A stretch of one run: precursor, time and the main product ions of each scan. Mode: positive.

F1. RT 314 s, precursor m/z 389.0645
strong (>30%): 195.036
medium (5-30%): 116.969 371.055 389.063
weak (<5%): 134.979

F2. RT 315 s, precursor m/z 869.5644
strong (>30%): 675.542
medium (5-30%): 184.073 869.564

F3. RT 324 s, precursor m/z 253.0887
strong (>30%): 59.064 116.969 195.037
medium (5-30%): 134.979

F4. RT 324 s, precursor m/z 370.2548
strong (>30%): 370.257
medium (5-30%): 118.921 162.947 222.018 262.253 361.250
weak (<5%): 79.057 82.063 86.097 95.090 124.997 136.927 180.958 180.972 184.075 232.980 239.145 240.026 240.044 252.149 264.258 264.274 294.209 331.724 353.339

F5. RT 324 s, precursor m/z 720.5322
strong (>30%): 720.533
medium (5-30%): 184.074 500.486 518.489 621.333 690.994
weak (<5%): 162.952 185.074 262.250 283.276 300.294 346.016 461.798 636.412 650.427 661.448 680.414 680.434

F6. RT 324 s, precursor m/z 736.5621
strong (>30%): 184.073 678.501 736.564

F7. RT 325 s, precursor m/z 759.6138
strong (>30%): 184.074 701.556

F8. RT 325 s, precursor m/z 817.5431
strong (>30%): 219.174 564.343 817.541
medium (5-30%): 184.072 217.159 260.164 346.176 632.334 688.383 744.456 759.576 782.514
weak (<5%): 702.563 720.526 744.481 759.610 772.521

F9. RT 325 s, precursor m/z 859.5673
strong (>30%): 859.568
medium (5-30%): 59.064 799.514 801.574
weak (<5%): 184.073 540.475 599.470 599.499 599.531 623.504 625.530 664.474 723.535 724.552 797.443 797.468 797.492 799.452 799.554 799.594 800.556 815.524 842.479 842.542 842.565

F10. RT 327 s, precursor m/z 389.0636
strong (>30%): 195.036
medium (5-30%): 116.968 371.054 389.065
weak (<5%): 134.979

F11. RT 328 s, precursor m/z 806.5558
strong (>30%): 806.552
medium (5-30%): 184.073 661.465
weak (<5%): 537.345 550.349 606.410 650.445 660.460 665.471 706.451 724.539 748.548 760.542

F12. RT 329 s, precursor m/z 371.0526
strong (>30%): 116.968 195.035 371.055
medium (5-30%): 59.063 152.985 162.946 268.950 292.995 310.998 329.013 354.360 361.757
weak (<5%): 134.983 159.018 184.859 195.057 203.080 226.913 240.026 243.130 252.951 268.268 294.997

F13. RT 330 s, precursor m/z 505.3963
strong (>30%): 59.063 505.401
medium (5-30%): 427.357 445.355 445.381 470.372
weak (<5%): 83.084 117.034 167.066 311.237 427.006 470.396

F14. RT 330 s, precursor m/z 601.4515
strong (>30%): 601.459
medium (5-30%): 59.062 566.428
weak (<5%): 67.071

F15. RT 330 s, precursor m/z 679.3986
strong (>30%): 59.063 184.073
medium (5-30%): 185.076 186.075 340.356 621.347
weak (<5%): 677.197

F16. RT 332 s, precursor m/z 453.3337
strong (>30%): 453.331
medium (5-30%): 187.037
weak (<5%): 217.020 259.066 435.388 436.365

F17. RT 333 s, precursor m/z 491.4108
strong (>30%): 491.412
medium (5-30%): 59.063 433.349
weak (<5%): 60.065 100.121 195.040 265.161 356.970 431.317 435.243 461.274

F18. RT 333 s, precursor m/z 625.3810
strong (>30%): 195.036 625.372
medium (5-30%): 116.970 237.082

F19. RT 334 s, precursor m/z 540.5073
strong (>30%): 327.205 540.509
medium (5-30%): 59.064 89.061 133.091 177.114 195.039 464.448 523.428
weak (<5%): 116.974 133.084 177.108 191.114 221.141 253.104 264.264 346.324 372.965 386.356 461.347 480.241 523.410

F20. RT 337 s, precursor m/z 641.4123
strong (>30%): 195.036 371.054
medium (5-30%): 116.968 253.089 389.065 565.080
weak (<5%): 329.016 583.091 641.421

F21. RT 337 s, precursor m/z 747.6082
strong (>30%): 184.073 689.557

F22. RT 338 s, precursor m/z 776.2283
strong (>30%): 355.071 371.101 593.452 717.447 776.223
medium (5-30%): 184.073 266.999 281.048 297.081 341.019 415.031 429.088 445.122 503.113 519.140 571.478 725.152 730.543 741.204 774.071
weak (<5%): 73.048 124.999 146.983 185.075 223.064 389.116 717.500 730.500 741.168 741.186 754.544 755.528

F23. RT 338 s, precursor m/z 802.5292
strong (>30%): 802.529
medium (5-30%): 184.074 619.469 743.468
weak (<5%): 219.170 518.261 597.484 602.511 683.406 742.465 744.565 768.488 776.519 776.537 785.550

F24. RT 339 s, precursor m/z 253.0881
strong (>30%): 59.063 116.968 195.036
medium (5-30%): 134.979 253.091
weak (<5%): 88.938

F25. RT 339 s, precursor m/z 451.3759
strong (>30%): 165.090 265.175 321.243 373.315 391.327 409.328 451.372
medium (5-30%): 59.063 71.090 137.066 151.078 151.087 163.070 163.111 165.099 169.083 177.092 191.109 237.138 251.162 279.193 293.205 307.223 307.234 392.351 409.352
weak (<5%): 57.075 179.102

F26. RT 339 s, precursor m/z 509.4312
strong (>30%): 59.063 451.375 509.431
medium (5-30%): 113.133
weak (<5%): 195.030

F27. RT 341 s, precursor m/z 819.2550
strong (>30%): 819.259
medium (5-30%): 59.061 184.076 753.536 760.584 761.582 777.508
weak (<5%): 59.072 60.064 393.036 431.003 760.563 794.520

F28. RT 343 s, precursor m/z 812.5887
strong (>30%): 754.535
medium (5-30%): 184.073 812.591
weak (<5%): 627.536

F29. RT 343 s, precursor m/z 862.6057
strong (>30%): 804.551
medium (5-30%): 184.073 862.605
weak (<5%): 777.524

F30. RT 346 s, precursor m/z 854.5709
strong (>30%): 577.516 854.565
medium (5-30%): 184.073 837.544

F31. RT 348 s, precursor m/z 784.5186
strong (>30%): 184.074 219.175
medium (5-30%): 185.077 186.078 643.471 780.562
weak (<5%): 726.537 766.537

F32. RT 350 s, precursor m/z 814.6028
strong (>30%): 756.550
medium (5-30%): 184.073 814.601

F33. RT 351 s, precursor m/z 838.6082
strong (>30%): 780.550
medium (5-30%): 184.073 838.603

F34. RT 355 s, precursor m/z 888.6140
strong (>30%): 830.565
medium (5-30%): 184.074 628.537 888.616
weak (<5%): 627.535

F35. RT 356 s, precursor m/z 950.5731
strong (>30%): 756.550
medium (5-30%): 184.074 950.576

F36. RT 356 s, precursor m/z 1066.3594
strong (>30%): 703.571 704.575 725.554 726.556 1066.347
medium (5-30%): 184.073 666.478 667.483
weak (<5%): 542.492

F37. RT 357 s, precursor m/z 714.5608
strong (>30%): 184.073 573.487 666.480 703.568
medium (5-30%): 542.487 704.574 714.555

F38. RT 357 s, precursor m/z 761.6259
strong (>30%): 703.572
medium (5-30%): 184.073 761.623

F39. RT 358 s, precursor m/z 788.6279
strong (>30%): 788.622
medium (5-30%): 184.073 603.533 730.528
weak (<5%): 647.502 770.616

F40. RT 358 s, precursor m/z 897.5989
strong (>30%): 703.572
medium (5-30%): 184.073 897.595

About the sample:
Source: Homo sapiens
Clinical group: healthy control
Method: positive mode QTOF
Material: fasted plasma
Study: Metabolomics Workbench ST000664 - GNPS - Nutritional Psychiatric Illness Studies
